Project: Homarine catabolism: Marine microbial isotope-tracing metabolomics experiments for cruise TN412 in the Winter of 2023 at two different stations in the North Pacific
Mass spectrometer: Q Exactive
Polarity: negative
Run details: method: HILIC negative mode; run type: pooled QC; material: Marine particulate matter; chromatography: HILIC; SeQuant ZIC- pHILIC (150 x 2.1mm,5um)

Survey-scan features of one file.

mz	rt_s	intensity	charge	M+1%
83.024	5	8.9e6	-	-
68.013	5	8.5e6	-	-
116.927	5	7.0e6	-	-
122.035	5	4.0e6	-	-
98.024	5	3.2e6	-	-
136.051	5	2.7e6	-	-
82.029	5	2.4e6	-	-
86.024	5	2.2e6	-	-
82.953	5	2.1e6	-	-
96.008	5	2.1e6	-	-
108.020	5	1.9e6	-	-
75.008	5	1.4e6	-	-
72.992	5	1.1e6	-	-
140.046	5	9.3e5	-	-
114.019	5	9.1e5	-	-
131.035	5	8.1e5	-	-
84.950	5	7.8e5	-	-
72.008	5	6.2e5	-	-
99.925	5	5.7e5	-	-
126.030	5	5.5e5	-	-
74.024	6	1.3e6	-	-
73.016	7	1.1e7	-	-
135.944	8	2.8e6	-	-
137.940	8	1.1e6	-	-
96.959	8	1.1e6	-	-
88.039	8	1.0e6	-	-
107.043	8	6.8e5	-	-
294.904	9	4.0e6	1	4
334.896	9	2.8e6	1	4
440.861	9	9.0e5	-	-
506.832	9	6.0e5	-	-
400.868	9	3.0e6	-	-
347.886	9	1.0e6	-	-
367.882	9	8.6e5	-	-
612.797	9	6.9e5	-	-
80.964	10	7.6e5	-	-
120.056	12	9.1e5	-	-
80.011	18	6.2e5	-	-
81.045	31	7.3e5	1	7
92.024	32	1.1e6	-	-
107.043	33	7.5e5	-	-
255.233	39	5.4e5	-	-
61.987	50	2.2e6	-	-
122.966	51	1.0e6	-	-
136.051	55	6.9e5	-	-
100.984	57	6.2e5	-	-
132.056	59	1.7e6	-	-
82.040	59	1.6e6	1	5
92.024	59	1.2e6	-	-
105.045	59	9.8e5	-	-
81.045	59	8.7e5	-	-
136.051	59	8.0e5	-	-
82.029	59	7.6e5	-	-
134.035	59	5.6e5	1	8
100.984	60	6.0e5	-	-
116.927	65	6.8e5	-	-
81.045	66	8.1e5	-	-
81.045	79	5.7e5	-	-
82.040	91	1.6e6	-	-
61.987	92	2.2e6	-	-
82.040	93	2.0e6	-	-
92.024	93	1.7e6	1	5
120.056	93	1.4e6	-	-
105.045	93	1.2e6	-	-
121.051	93	1.2e6	1	6
107.043	93	1.0e6	-	-
130.040	93	1.0e6	1	8
136.051	93	9.9e5	-	-
82.029	93	9.3e5	-	-
111.055	93	7.7e5	1	7
134.035	93	7.1e5	-	-
223.020	94	6.5e5	-	-
61.987	99	2.4e6	-	-
81.045	99	1.1e6	-	-
122.035	99	6.0e5	-	-
95.024	99	5.6e5	-	-
157.123	101	1.9e6	1	11
92.024	106	6.7e5	-	-
143.107	107	5.9e5	-	-
159.084	109	8.4e5	1	10
82.040	112	1.9e6	-	-
120.056	112	9.9e5	-	-
81.045	112	9.5e5	-	-
120.056	116	1.1e6	-	-
105.045	116	9.7e5	-	-
82.029	116	7.4e5	-	-
158.911	116	6.3e5	-	-
160.911	116	5.4e5	-	-
207.012	120	1.1e6	1	11
118.040	123	5.7e5	-	-
61.987	127	2.3e6	-	-
121.051	131	9.7e5	-	-
118.040	131	5.8e5	-	-
91.021	134	4.9e6	-	-
115.075	134	1.0e6	-	-
74.990	134	5.8e5	-	-
105.045	135	1.0e6	-	-
171.011	135	7.6e5	-	-
135.044	138	5.9e5	-	-
134.035	142	5.5e5	-	-
136.051	144	6.6e5	-	-
61.987	150	2.2e6	-	-
75.008	152	6.1e5	-	-
107.035	157	6.2e6	1	4
121.051	157	2.2e6	1	7
82.040	157	2.2e6	-	-
145.051	157	1.8e6	-	-
120.056	157	1.6e6	-	-
105.045	157	1.3e6	-	-
118.040	157	1.3e6	-	-
81.045	157	1.2e6	-	-
134.035	157	1.2e6	-	-
131.035	157	1.1e6	1	9
148.051	157	1.1e6	-	-
136.051	157	1.0e6	-	-
157.051	157	1.0e6	1	6
130.040	157	1.0e6	-	-
122.035	157	9.1e5	-	-
124.051	157	9.0e5	-	-
175.062	157	7.5e5	1	11
135.067	157	6.9e5	-	-
134.071	157	6.0e5	-	-
95.024	157	5.8e5	-	-
162.066	157	5.5e5	-	-
146.071	157	5.5e5	-	-
111.055	157	5.4e5	-	-
121.051	167	7.8e5	-	-
107.043	168	6.6e5	-	-
82.040	169	1.4e6	-	-
94.979	173	8.0e5	-	-
61.987	177	2.4e6	-	-
107.043	178	7.1e5	-	-
92.024	185	7.9e5	-	-
61.987	187	2.3e6	-	-
82.040	188	1.7e6	-	-
121.028	193	8.2e5	-	-
82.040	197	1.9e6	-	-
92.024	197	1.6e6	-	-
136.051	197	9.7e5	1	8
105.045	197	9.6e5	-	-
82.029	197	8.3e5	1	4
120.056	201	1.2e6	-	-
105.045	201	1.0e6	-	-
61.987	206	2.3e6	-	-
82.040	208	1.6e6	-	-
105.045	209	1.1e6	-	-
120.056	217	1.2e6	-	-
105.045	217	1.1e6	-	-
81.045	217	9.5e5	1	5
248.973	226	2.1e7	-	-
94.979	227	1.3e6	-	-
105.045	227	1.0e6	-	-
136.051	227	8.6e5	-	-
122.035	227	5.5e5	-	-
121.051	234	1.2e6	-	-
105.045	234	1.2e6	-	-
131.035	235	8.7e5	-	-
61.987	237	2.3e6	-	-
61.987	247	2.5e6	-	-
61.987	250	2.3e6	-	-
61.987	254	2.3e6	-	-
81.045	261	9.1e5	1	8
61.987	262	2.3e6	-	-
61.987	265	2.4e6	-	-
82.040	271	1.6e6	-	-
105.045	271	9.5e5	-	-
111.055	271	6.6e5	-	-
83.024	283	4.9e6	-	-
91.029	283	3.5e6	-	-
132.056	283	3.1e6	-	-
121.051	283	2.0e6	-	-
120.056	283	1.9e6	1	7
92.024	283	1.9e6	-	-
105.045	283	1.6e6	-	-
81.045	283	1.4e6	-	-
107.043	283	1.4e6	-	-
118.040	283	1.2e6	-	-
130.040	283	1.2e6	-	-
147.067	283	1.1e6	-	-
136.051	283	1.1e6	-	-
124.051	283	9.6e5	-	-
66.009	283	9.2e5	-	-
122.035	283	8.7e5	-	-
186.078	283	7.0e5	1	9
135.067	283	6.7e5	-	-
138.066	283	6.6e5	-	-
175.062	283	6.6e5	-	-
108.056	283	6.0e5	-	-
107.024	283	5.7e5	-	-
105.045	291	9.7e5	-	-
92.024	293	1.3e6	1	5
105.045	295	1.0e6	-	-
82.029	295	7.9e5	-	-
92.024	298	1.4e6	-	-
105.045	315	8.2e5	-	-
82.040	321	1.5e6	-	-
81.045	329	7.5e5	-	-
82.040	334	1.4e6	-	-
92.025	337	7.1e5	-	-
81.045	341	9.1e5	-	-
82.029	341	8.1e5	-	-
126.904	345	1.4e6	-	-
130.040	347	8.0e5	-	-
105.045	347	1.1e6	-	-
121.051	347	1.0e6	-	-
81.045	351	7.9e5	1	8
106.040	353	2.3e7	1	5
107.035	353	6.7e6	1	4
109.040	353	3.8e6	-	-
82.040	353	2.7e6	1	4
121.051	353	2.2e6	1	5
145.051	353	2.1e6	-	-
92.024	353	1.6e6	-	-
105.045	353	1.3e6	-	-
163.062	353	1.3e6	1	6
133.051	353	1.3e6	1	7
131.035	353	1.2e6	1	6
134.035	353	1.2e6	1	7
136.051	353	1.2e6	1	6
148.051	353	1.2e6	-	-
118.040	353	1.2e6	-	-
68.013	353	1.1e6	-	-
147.067	353	1.1e6	-	-
130.040	353	9.8e5	-	-
123.055	353	9.8e5	1	11
171.067	353	9.8e5	-	-
124.051	353	9.3e5	-	-
66.009	353	9.2e5	-	-
122.035	353	9.1e5	-	-
150.066	353	8.7e5	1	10
159.067	353	8.4e5	-	-
110.035	353	8.0e5	-	-
175.062	353	8.0e5	-	-
135.067	353	7.3e5	-	-
95.024	353	6.4e5	-	-
111.055	353	6.4e5	-	-
162.066	353	6.3e5	-	-
177.078	353	5.9e5	-	-
146.071	353	5.7e5	1	15
96.056	353	5.6e5	-	-
97.040	353	5.5e5	-	-
144.056	353	5.5e5	-	-
172.062	353	5.5e5	-	-
146.965	358	6.8e5	-	-
61.987	359	3.3e7	-	-
209.949	360	1.7e6	1	13
107.043	363	9.8e5	-	-
81.045	374	9.5e5	-	-
82.040	376	1.8e6	-	-
82.029	376	8.1e5	-	-
120.056	378	1.4e6	-	-
95.024	378	5.5e5	-	-
61.987	389	2.9e6	-	-
92.024	391	1.4e6	1	5
118.040	391	7.9e5	-	-
66.009	391	6.8e5	-	-
124.051	391	5.7e5	-	-
61.987	392	2.8e6	-	-
105.045	392	1.1e6	-	-
68.013	397	7.7e5	-	-
121.051	398	1.1e6	-	-
105.045	409	9.1e5	-	-
61.987	415	2.5e6	-	-
82.040	422	1.2e6	-	-
61.987	424	2.3e6	-	-
105.045	424	9.2e5	-	-
94.979	426	2.4e6	-	-
105.045	428	1.1e6	-	-
82.040	428	1.1e6	1	6
82.029	428	7.4e5	-	-
134.035	428	6.6e5	1	9
89.023	432	3.0e6	1	4
61.987	434	2.3e6	-	-
105.045	434	1.2e6	-	-
130.040	434	1.0e6	-	-
82.040	440	9.6e5	-	-
105.045	447	7.7e5	-	-
121.051	461	1.4e6	1	7
105.045	461	1.1e6	-	-
133.051	461	8.9e5	-	-
134.035	461	8.4e5	1	7
118.040	461	8.3e5	-	-
122.035	461	6.5e5	-	-
124.051	461	5.7e5	-	-
82.040	462	1.2e6	-	-
81.045	462	8.3e5	-	-
66.009	462	6.5e5	-	-
166.054	465	1.8e6	-	-
105.045	468	9.1e5	-	-
82.029	468	8.0e5	-	-
105.045	479	1.1e6	-	-
131.035	479	7.0e5	-	-
82.029	490	7.7e5	-	-
121.051	493	9.1e5	-	-
121.051	498	8.9e5	-	-
92.024	499	1.4e6	1	5
120.056	499	1.2e6	-	-
82.040	499	1.1e6	-	-
68.013	499	1.0e6	1	4
105.045	499	9.5e5	-	-
130.040	499	9.4e5	-	-
136.051	499	8.3e5	-	-
131.035	499	8.2e5	1	10
107.043	499	8.0e5	-	-
134.035	499	7.8e5	-	-
81.045	499	7.2e5	-	-
110.035	499	6.2e5	-	-
128.034	502	1.1e6	1	8
124.990	502	8.5e5	-	-
61.987	503	2.5e6	-	-
82.040	508	1.0e6	1	5
105.045	508	9.3e5	-	-
121.051	508	8.6e5	-	-
74.993	508	6.8e5	-	-
74.993	515	7.8e5	-	-
105.045	520	1.0e6	-	-
82.040	520	8.4e5	-	-
131.035	520	7.2e5	-	-
92.024	521	1.1e6	-	-
74.993	525	8.9e5	-	-
82.040	526	1.1e6	-	-
131.035	526	8.9e5	-	-
61.987	533	2.2e6	-	-
82.040	537	7.5e5	-	-
74.993	540	9.0e5	-	-
75.008	540	5.7e5	-	-
61.987	541	2.3e6	-	-
61.987	549	2.9e6	-	-
121.051	549	1.5e6	-	-
82.040	549	1.4e6	-	-
74.993	549	1.1e6	-	-
66.009	549	9.7e5	-	-
134.035	549	8.1e5	1	5
122.035	549	7.7e5	-	-
92.024	550	1.1e6	-	-
82.029	550	7.0e5	-	-
74.993	557	1.1e6	-	-
120.056	559	1.1e6	-	-
82.040	559	9.4e5	-	-
136.051	559	8.6e5	-	-
74.993	562	1.2e6	-	-
91.029	573	1.5e6	-	-
62.996	576	4.4e6	1	2
61.996	576	5.6e5	-	-
80.916	577	4.2e7	-	-
78.918	577	3.5e7	-	-
140.918	579	3.3e6	-	-
262.739	579	3.2e6	1	13
266.735	579	1.3e6	1	9
260.741	579	1.0e6	-	-
61.995	582	5.5e6	-	-
142.916	582	3.5e6	-	-
91.029	586	1.9e6	-	-
132.056	586	1.6e6	-	-
92.024	586	1.0e6	-	-
82.040	586	8.2e5	-	-
68.013	586	7.8e5	-	-
131.035	586	7.6e5	-	-
82.029	586	6.7e5	-	-
134.035	586	6.3e5	-	-
107.043	586	6.2e5	-	-
66.009	586	6.1e5	-	-
182.824	589	1.5e6	-	-
184.822	589	7.4e5	-	-
180.826	589	7.0e5	-	-
61.987	602	1.4e6	-	-
140.918	603	5.6e5	-	-
82.040	606	6.4e5	-	-
74.993	608	1.5e6	-	-
61.987	608	1.3e6	-	-
96.969	615	5.4e5	-	-
61.987	622	9.6e5	-	-
197.807	627	3.5e6	-	-
195.810	627	2.7e6	-	-
199.805	627	1.8e6	-	-
160.841	627	1.3e6	-	-
162.838	627	1.2e6	-	-
131.035	627	7.8e5	1	9
133.051	627	6.3e5	-	-
98.966	627	6.1e5	-	-
105.045	627	5.8e5	-	-
197.807	631	9.3e5	-	-
129.892	631	7.5e5	-	-
92.024	631	6.9e5	-	-
195.810	631	6.8e5	-	-
61.987	636	8.5e5	-	-
98.966	636	7.0e5	-	-
155.910	637	6.6e5	-	-
61.987	639	9.6e5	-	-
98.966	639	8.5e5	-	-
92.927	649	6.5e5	-	-
61.987	650	1.3e6	-	-
129.892	650	1.3e6	-	-
91.029	652	6.3e5	-	-
160.841	671	8.1e5	-	-
162.838	671	7.4e5	-	-
129.892	676	1.2e6	-	-
70.945	676	1.2e6	-	-
72.942	676	1.1e6	-	-
61.987	680	5.4e6	-	-
